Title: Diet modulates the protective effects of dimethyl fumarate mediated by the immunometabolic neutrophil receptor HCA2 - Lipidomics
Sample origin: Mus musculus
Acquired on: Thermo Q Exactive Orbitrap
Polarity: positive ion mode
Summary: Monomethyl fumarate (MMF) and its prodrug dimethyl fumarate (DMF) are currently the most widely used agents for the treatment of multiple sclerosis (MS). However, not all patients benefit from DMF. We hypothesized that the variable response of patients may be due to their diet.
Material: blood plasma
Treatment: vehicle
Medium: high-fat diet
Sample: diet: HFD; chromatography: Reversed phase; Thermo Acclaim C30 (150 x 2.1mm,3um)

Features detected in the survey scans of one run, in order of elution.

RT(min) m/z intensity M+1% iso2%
14.16 795.637 2.4e6 44 11
14.16 863.629 5.1e5 - -
14.16 656.620 4.2e5 48 -
14.16 825.621 3.1e5 - -
14.16 914.623 2.9e5 52 -
14.16 818.674 2.8e5 59 -
14.19 506.530 6.3e5 38 -
14.19 886.631 4.5e5 57 -
14.19 719.559 3.3e5 44 -
14.19 931.613 2.6e5 44 -
14.19 786.638 2.5e5 50 -
14.19 809.679 2.3e5 - -
14.27 802.633 5.4e6 51 -
14.27 804.590 4.2e6 50 -
14.27 864.649 3.1e6 57 -
14.27 870.635 1.1e6 58 -
14.27 824.619 7.8e5 - -
14.27 826.691 3.5e5 - -
14.27 916.543 3.4e5 46 -
14.27 892.603 2.8e5 - -
14.27 1171.782 2.7e5 68 22
14.27 984.531 2.6e5 42 24
14.27 1149.802 2.3e5 69 -
14.29 848.652 7.5e6 57 -
14.29 888.645 1.3e6 - -
14.29 862.593 5.0e5 46 -
14.29 884.575 3.9e5 56 27
14.29 878.660 3.3e5 71 22
14.29 799.184 2.4e5 - -
14.29 898.666 2.2e5 59 -
14.29 817.214 2.1e5 64 -
14.29 938.622 2.1e5 - -
14.29 815.215 2.1e5 - -
14.34 876.683 1.6e6 - -
14.34 857.638 5.2e5 54 25
14.34 956.633 4.0e5 - -
14.36 818.645 1.1e6 51 -
14.36 968.710 6.1e5 66 26
14.36 831.695 5.9e5 - -
14.36 840.610 5.6e5 65 26
